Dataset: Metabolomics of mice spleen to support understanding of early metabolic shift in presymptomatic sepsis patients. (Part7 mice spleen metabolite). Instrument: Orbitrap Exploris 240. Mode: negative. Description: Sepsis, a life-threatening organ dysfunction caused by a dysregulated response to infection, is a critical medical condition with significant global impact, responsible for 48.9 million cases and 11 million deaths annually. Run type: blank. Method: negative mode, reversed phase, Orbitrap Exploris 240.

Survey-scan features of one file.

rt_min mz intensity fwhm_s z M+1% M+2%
7.84 100.934 1.4e6 8 - - -
7.86 394.890 4.8e5 95 - - -
7.87 229.144 9.6e4 3 - - -
7.88 608.809 1.3e5 86 - - -
7.90 315.181 1.0e5 3 - - -
7.91 68.996 1.2e6 4 - - -
7.94 100.933 1.6e6 3 - - -
7.94 142.914 2.6e5 5 - - -
7.95 223.901 9.6e4 13 - - -
7.97 68.996 1.3e6 11 - - -
7.97 640.271 3.5e5 3 - - -
7.97 426.074 1.5e5 3 - - -
7.98 293.176 7.7e6 3 1 20 2
7.98 428.070 2.2e6 3 1 19 28
7.98 438.098 1.8e6 3 1 24 3
7.98 418.041 9.2e5 3 1 22 55
7.98 407.169 7.2e5 3 1 20 -
7.98 236.105 6.4e5 3 - - -
7.98 451.076 4.2e5 3 1 23 -
7.98 221.155 4.0e5 3 - - -
7.98 361.163 3.5e5 3 - - -
7.98 441.047 3.4e5 3 1 27 32
7.98 393.101 2.3e5 3 - - -
7.98 461.088 1.6e5 3 - - -
7.98 409.145 1.5e5 3 - - -
7.98 539.031 1.3e5 3 - - -
7.98 424.119 1.3e5 3 - - -
7.98 414.090 1.2e5 3 - - -
7.98 239.067 1.1e5 3 - - -
7.98 436.103 1.0e5 3 - - -
7.98 506.086 9.6e4 3 - - -
8.01 100.934 1.5e6 7 - - -
8.01 207.139 8.9e5 3 1 19 -
8.01 119.908 2.1e5 64 - - -
8.01 163.897 1.2e5 3 - - -
8.02 239.129 3.3e5 3 - - -
8.02 195.139 9.7e4 3 - - -
8.03 331.249 2.8e5 3 - - -
8.06 243.160 1.2e5 3 - - -
8.09 223.900 1.1e5 14 - - -
8.10 145.931 2.1e6 7 - - -
8.10 100.934 1.5e6 5 - - -
8.11 380.015 3.6e5 3 - - -
8.11 334.010 1.8e5 3 - - -
8.11 382.012 1.2e5 3 - - -
8.11 362.049 1.1e5 3 - - -
8.12 390.044 3.7e5 3 1 20 -
8.12 344.038 1.7e5 3 - - -
8.12 227.165 1.2e5 3 - - -
8.13 68.996 1.2e6 4 - - -
8.14 411.305 9.6e4 3 - - -
8.23 133.907 1.5e5 61 - - -
8.24 194.082 3.2e5 3 - - -
8.27 100.934 1.4e6 13 - - -
8.27 227.894 7.2e5 70 - - -
8.27 447.972 3.8e5 3 1 27 44
8.27 158.908 2.2e5 65 - - -
8.27 219.863 1.6e5 63 - - -
8.27 159.897 1.4e5 49 - - -
8.28 458.001 9.4e5 3 1 33 15
8.28 143.935 1.6e5 66 - - -
8.29 293.885 9.8e4 48 - - -
8.31 223.901 1.1e5 15 - - -
8.32 68.996 1.2e6 10 - - -
8.33 150.877 1.4e5 48 - - -
8.36 68.996 1.2e6 6 - - -
8.37 219.951 1.0e5 24 - - -
8.41 343.260 2.6e5 3 - - -
8.43 148.879 3.7e5 49 - - -
8.43 223.902 1.1e5 8 - - -
8.44 328.213 2.0e5 3 - - -
8.44 310.931 9.8e4 69 - - -
8.45 68.996 1.2e6 11 - - -
8.45 230.843 1.2e5 48 - - -
8.45 602.793 1.0e5 65 - - -
8.48 239.067 4.2e5 3 1 9 -
8.51 100.934 1.6e6 11 - - -
8.51 137.899 7.6e5 69 - - -
8.51 207.837 2.9e5 48 - - -
8.51 157.899 2.4e5 63 - - -
8.51 226.892 1.8e5 48 - - -
8.51 350.125 1.5e5 4 - - -
8.51 240.872 1.3e5 48 - - -
8.51 161.850 1.3e5 49 - - -
8.51 180.906 9.8e4 23 - - -
8.53 265.148 3.8e6 3 1 13 5
8.53 333.136 2.1e5 3 - - -
8.53 214.867 1.3e5 49 - - -
8.53 401.123 1.0e5 3 - - -
8.54 524.849 1.1e5 73 - - -
8.55 378.918 1.1e5 67 - - -
8.56 123.902 2.1e5 72 - - -
8.58 297.153 2.1e6 8 1 18 4
8.58 365.140 1.9e5 5 - - -
8.58 123.878 9.8e4 48 - - -
8.59 135.902 2.4e6 66 1 1 -
8.59 225.897 2.2e6 73 - - -
8.59 215.869 1.5e6 63 - - -
8.59 125.873 1.5e6 49 - - -
8.59 211.918 1.3e6 66 - - -
8.59 100.934 1.3e6 5 - - -
8.59 127.870 9.7e5 63 - - -
8.59 217.866 9.3e5 64 - - -
8.59 167.928 7.6e5 67 - - -
8.59 224.896 5.3e5 49 - - -
8.59 213.915 4.4e5 66 - - -
8.59 201.889 4.4e5 49 - - -
8.59 248.904 3.2e5 65 - - -
8.59 205.840 2.8e5 48 - - -
8.59 169.925 2.4e5 69 - - -
8.59 289.934 2.2e5 65 - - -
8.59 228.846 1.5e5 49 - - -
8.59 163.847 1.3e5 48 - - -
8.59 209.834 1.1e5 46 - - -
8.59 216.864 9.9e4 36 - - -
8.60 234.924 5.0e5 65 - - -
8.60 203.886 2.7e5 49 - - -
8.65 349.836 1.8e5 62 - - -
8.67 238.937 1.1e5 59 - - -
8.68 100.934 1.6e6 5 - - -
8.68 238.875 3.6e5 49 - - -
8.68 279.906 2.1e5 49 - - -
8.68 129.867 1.7e5 58 - - -
8.68 91.912 1.4e5 66 - - -
8.70 313.239 2.4e5 3 - - -
8.71 68.996 1.2e6 7 - - -
8.71 223.900 1.1e5 18 - - -
8.72 252.916 1.7e5 61 - - -
8.76 223.902 1.3e5 17 - - -
8.76 247.902 1.0e5 48 - - -
8.78 100.934 1.9e6 9 - - -
8.79 219.950 9.8e4 27 - - -
8.81 411.305 1.2e7 3 1 26 4
8.81 457.311 1.0e7 3 1 28 5
8.81 112.986 4.2e6 371 - - -
8.81 68.996 2.0e6 9 - - -
8.81 556.228 2.0e6 4 1 43 12
8.81 479.293 1.3e6 4 1 33 5
8.81 525.299 1.1e6 3 1 28 -
8.81 546.200 9.8e5 5 1 33 28
8.81 823.619 6.6e5 3 1 49 -
8.81 511.231 5.7e5 3 1 34 -
8.81 536.171 4.8e5 4 1 31 48
8.81 102.949 4.8e5 342 - - -
8.81 625.223 4.1e5 4 1 26 28
8.81 474.302 3.7e5 3 - - -
8.81 657.161 3.5e5 3 1 36 20
8.81 447.282 3.4e5 3 - - -
8.81 579.218 2.5e5 3 1 25 -
8.81 845.600 2.4e5 3 1 53 -
8.81 876.531 2.3e5 3 - - -
8.81 693.210 2.2e5 4 1 30 28
8.81 552.234 2.0e5 3 1 45 69
8.81 540.234 1.9e5 3 1 51 -
8.81 615.268 1.8e5 4 - - -
8.81 624.215 1.8e5 4 - - -
8.81 559.237 1.6e5 4 1 31 41
8.81 725.149 1.6e5 4 - - -
8.81 541.264 1.5e5 4 - - -
8.81 403.953 1.5e5 6 1 29 -
8.81 723.482 1.5e5 3 - - -
8.81 703.167 1.5e5 3 - - -
8.81 527.275 1.5e5 3 1 41 -
8.81 609.251 1.4e5 3 - - -
8.81 761.199 1.3e5 4 - - -
8.81 793.135 1.1e5 3 - - -
8.81 410.299 1.1e5 3 - - -
8.81 92.920 1.1e5 5 - - -
8.81 469.264 1.0e5 3 - - -
8.81 110.976 1.0e5 5 - - -
8.81 456.305 9.5e4 3 - - -
8.82 547.281 4.7e5 4 1 26 -
8.82 569.206 2.0e5 5 1 42 -
8.82 421.227 1.9e5 3 - - -
8.82 559.177 1.9e5 5 1 58 -
8.82 255.929 1.6e5 5 - - -
8.82 544.204 1.1e5 3 - - -
8.82 620.223 1.1e5 3 1 29 -
8.82 542.247 9.5e4 4 - - -
8.83 299.919 6.2e5 6 - - -
8.84 446.162 2.0e5 3 - - -
8.86 436.133 1.9e5 4 - - -
8.87 309.174 2.7e6 4 1 14 2
8.87 377.161 1.0e5 3 - - -
8.93 100.934 1.5e6 5 - - -
8.94 532.020 6.7e5 4 1 37 22
8.94 521.991 3.1e5 3 1 34 49
8.94 223.901 9.7e4 10 - - -
8.97 311.169 4.1e6 7 1 18 4
8.97 379.156 3.0e5 6 1 16 -
8.97 457.099 1.0e5 7 - - -
8.98 447.144 1.0e5 7 - - -
8.98 396.146 9.5e4 6 - - -
9.00 223.901 1.1e5 12 - - -
9.06 408.101 2.2e5 4 1 24 34
9.06 418.130 1.5e5 3 - - -
9.06 398.072 1.3e5 3 - - -
9.07 353.200 2.2e6 4 1 19 4
9.07 482.138 1.3e5 5 - - -
9.09 446.161 8.6e5 4 1 20 -
